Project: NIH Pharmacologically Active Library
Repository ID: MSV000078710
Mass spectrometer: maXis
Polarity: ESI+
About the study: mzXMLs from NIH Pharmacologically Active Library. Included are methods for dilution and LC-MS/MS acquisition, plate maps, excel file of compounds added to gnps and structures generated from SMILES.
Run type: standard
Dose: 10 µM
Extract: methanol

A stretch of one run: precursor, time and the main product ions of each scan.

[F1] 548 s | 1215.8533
++++ (above 50% of base peak): [313.181,553.389]
+++ (20-50%): [554.390]
++ (5-20%): [263.199,314.182,555.385,685.430,686.432]
+ (below 5%): [556.386,687.440]

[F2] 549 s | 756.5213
++++ (above 50% of base peak): [94.066,685.435,686.435]
+++ (20-50%): [495.250,687.436,696.355,711.387,712.381,713.391]
++ (5-20%): [87.086,353.163,400.833,656.301,712.451]

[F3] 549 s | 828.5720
++++ (above 50% of base peak): [151.077,164.146,171.098,291.128,334.164,374.156,391.275,583.414,685.406,710.535,768.531,769.522,771.564,772.540]

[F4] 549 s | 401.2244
++++ (above 50% of base peak): [128.988,147.111,181.138,191.143,247.009,249.087,253.115,262.038,262.060,306.105,326.153,328.026,337.661,352.672]

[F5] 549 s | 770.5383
++++ (above 50% of base peak): [108.081]
+++ (20-50%): [109.073,226.952]
++ (5-20%): [48.970,61.047,85.111,107.077,439.218,439.440,608.424,701.435,727.368,757.511,757.999]

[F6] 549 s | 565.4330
++++ (above 50% of base peak): [563.378]
+++ (20-50%): [158.964,209.165,235.024,296.874,543.620,560.543,562.420,563.497,565.434]
++ (5-20%): [226.945,281.299,414.747,561.175]

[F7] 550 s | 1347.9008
++++ (above 50% of base peak): [685.436,686.438]
++ (5-20%): [687.441]

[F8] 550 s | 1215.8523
++++ (above 50% of base peak): [553.389]
+++ (20-50%): [313.181,554.392]
++ (5-20%): [226.948,263.201,314.183,315.180,555.393,556.392,685.449,686.444,687.448,702.420,1213.756]

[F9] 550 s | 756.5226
++++ (above 50% of base peak): [685.434,686.435,712.372]
+++ (20-50%): [94.064,95.075,226.950,308.977,335.062,392.253,537.254,687.413,691.917,711.376,713.390]

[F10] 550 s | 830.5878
++++ (above 50% of base peak): [260.163,282.150,374.162,770.544,828.561]
+++ (20-50%): [173.078,181.087,545.282,546.288,607.364,656.448,658.427,686.457,768.524]

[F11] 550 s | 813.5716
++++ (above 50% of base peak): [148.113,150.125,151.127,154.097,813.561]
+++ (20-50%): [148.097,149.063,155.054,249.103,277.112,305.151,426.733,668.324,705.426]

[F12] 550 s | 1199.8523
++++ (above 50% of base peak): [537.394]
+++ (20-50%): [538.395,685.438,686.435]
++ (5-20%): [226.956,415.007,539.405,539.480,540.397,687.404]
+ (below 5%): [268.963,322.750,432.740,704.489]

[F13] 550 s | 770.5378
++++ (above 50% of base peak): [108.082]
+++ (20-50%): [109.074]
++ (5-20%): [101.078,155.004,158.962,236.170,304.880,318.012,377.216,479.042,685.417,685.430,714.992,767.503]

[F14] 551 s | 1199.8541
++++ (above 50% of base peak): [537.393]
+++ (20-50%): [538.396,685.437,686.438]
++ (5-20%): [209.980,473.456,496.274,521.577,531.272,538.005,539.397,540.395,687.439,798.724]

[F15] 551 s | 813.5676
++++ (above 50% of base peak): [150.127,155.056,813.569]
+++ (20-50%): [52.957,58.947,64.074,141.893,146.091,147.074,151.121,154.108,263.097,478.288,811.592]

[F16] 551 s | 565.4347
++++ (above 50% of base peak): [563.380,565.433]
+++ (20-50%): [158.969,177.165,193.193,226.961,240.897,310.304,341.092,348.803,360.195,361.832,525.334,542.951]

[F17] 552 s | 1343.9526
++++ (above 50% of base peak): [685.436]
+++ (20-50%): [686.437]
++ (5-20%): [607.393,663.456,664.458,687.441]
+ (below 5%): [551.323]

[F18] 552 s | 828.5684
++++ (above 50% of base peak): [334.160,434.169,686.421,828.564]
+++ (20-50%): [161.104,202.917,213.860,260.169,656.411,756.511,768.535,768.585,769.533,770.542]

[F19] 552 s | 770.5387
++++ (above 50% of base peak): [108.081,109.077,495.268]
+++ (20-50%): [107.067,179.035,195.963,203.138,226.957,288.924,343.202,530.153,663.407,686.438,767.459]

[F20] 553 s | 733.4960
++++ (above 50% of base peak): [233.079,279.085]
+++ (20-50%): [205.086,215.069,237.074,239.088,251.087,261.075,280.090,294.134,361.235,617.426,674.469,730.526]

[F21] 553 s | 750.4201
++++ (above 50% of base peak): [709.377,710.383,711.375]
+++ (20-50%): [685.427,693.348,695.354,712.381]
++ (5-20%): [329.746,387.224,653.322,686.433,717.469,747.560,748.579]

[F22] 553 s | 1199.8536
++++ (above 50% of base peak): [537.394]
+++ (20-50%): [538.396,685.430,686.438]
++ (5-20%): [226.942,261.785,539.396,687.419,687.429]
+ (below 5%): [377.900,503.787,505.280,537.488,1136.211]

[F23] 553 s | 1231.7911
++++ (above 50% of base peak): [241.203,565.425,566.430,685.436,687.439,1157.666,1159.686]
+++ (20-50%): [242.208,342.268,566.485,570.369,686.427,1113.668,1118.626]

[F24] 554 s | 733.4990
++++ (above 50% of base peak): [187.078,233.091,239.094,251.097,279.086,313.887,353.168,673.458]
+++ (20-50%): [161.104,173.039,237.140,261.138,362.226,375.258]

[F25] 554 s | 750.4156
++++ (above 50% of base peak): [685.435,709.379]
+++ (20-50%): [686.422,693.344,710.377,711.387,712.389]
++ (5-20%): [129.907,286.682,516.350,655.293,656.328,694.347,696.355]

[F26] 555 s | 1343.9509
++++ (above 50% of base peak): [685.435]
+++ (20-50%): [686.438]
++ (5-20%): [607.385,663.458,664.452,687.436]
+ (below 5%): [703.444]

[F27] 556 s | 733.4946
++++ (above 50% of base peak): [187.077,205.088,297.100]
+++ (20-50%): [160.095,164.887,179.065,191.070,239.088,271.148,279.080,283.011,300.106,325.182,447.828]

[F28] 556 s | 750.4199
++++ (above 50% of base peak): [709.374]
+++ (20-50%): [105.074,381.208,504.671,537.414,631.446,648.438,685.418,693.364,710.373,711.379,712.375,748.564]
++ (5-20%): [334.162]

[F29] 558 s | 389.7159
++++ (above 50% of base peak): [102.926,147.115,149.024,251.015,305.051]
+++ (20-50%): [130.157,145.044,194.955,202.098,267.105,311.845,317.927,323.229,361.117]

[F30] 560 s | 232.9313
++++ (above 50% of base peak): [158.929]
+++ (20-50%): [93.902,112.923,120.085,125.999,132.902,140.919,142.909,146.031,176.935,177.908,191.878,202.877,225.117]

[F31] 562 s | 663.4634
++++ (above 50% of base peak): [327.082,439.201,495.275,496.260,551.311]
+++ (20-50%): [116.107,214.922,248.908,336.101,384.148,397.215,430.049,465.010,603.153]

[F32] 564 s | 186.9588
++++ (above 50% of base peak): [97.967,100.954,117.955,118.938]
+++ (20-50%): [91.054,98.962,100.930,103.957,125.981,126.968,130.955,154.049,155.974,166.070]

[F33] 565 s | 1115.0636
++++ (above 50% of base peak): [194.036]
+++ (20-50%): [195.042,196.029,849.616,868.546]
++ (5-20%): [107.085,116.116,176.023,186.926,193.126,232.927,317.086,799.630,1083.600]

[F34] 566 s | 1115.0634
++++ (above 50% of base peak): [194.034]
+++ (20-50%): [196.027]
++ (5-20%): [117.907,127.134,178.025,192.016,195.026,196.064,206.031,387.270,524.240,886.380,902.953,908.488]

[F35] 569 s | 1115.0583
++++ (above 50% of base peak): [192.017,194.033,196.033]
+++ (20-50%): [98.922,108.053,178.022,189.997,491.396,749.371,791.115,825.660,872.933,947.691]
++ (5-20%): [925.532]

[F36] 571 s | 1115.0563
++++ (above 50% of base peak): [194.036]
+++ (20-50%): [196.031]
++ (5-20%): [107.979,111.062,190.997,192.008,193.079,195.037,195.098,197.038,258.110,575.255,737.243,922.012]

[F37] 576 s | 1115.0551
++++ (above 50% of base peak): [194.035]
+++ (20-50%): [130.967,196.031]
++ (5-20%): [44.937,140.986,162.192,163.004,176.018,176.044,197.041,375.999,954.984,959.609,963.596]

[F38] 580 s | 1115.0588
++++ (above 50% of base peak): [194.035]
+++ (20-50%): [196.034]
++ (5-20%): [96.118,141.935,148.083,165.011,171.979,178.041,194.129,197.035,204.027,206.082,807.619,949.634]

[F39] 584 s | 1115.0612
++++ (above 50% of base peak): [194.034]
+++ (20-50%): [108.002,132.995,197.041,336.218]
++ (5-20%): [53.007,101.082,107.964,149.914,187.130,195.092,196.034,905.443,954.430]

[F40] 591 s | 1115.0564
++++ (above 50% of base peak): [194.036]
+++ (20-50%): [196.031]
++ (5-20%): [122.091,134.911,176.021,192.021,195.034,221.989,344.047,403.203,702.160,733.993,859.162,945.664]

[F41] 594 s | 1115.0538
++++ (above 50% of base peak): [148.980,194.032,196.032]
+++ (20-50%): [98.910,122.937,195.028,196.195,206.031,698.779,775.501,846.741,847.981,879.230,922.011]
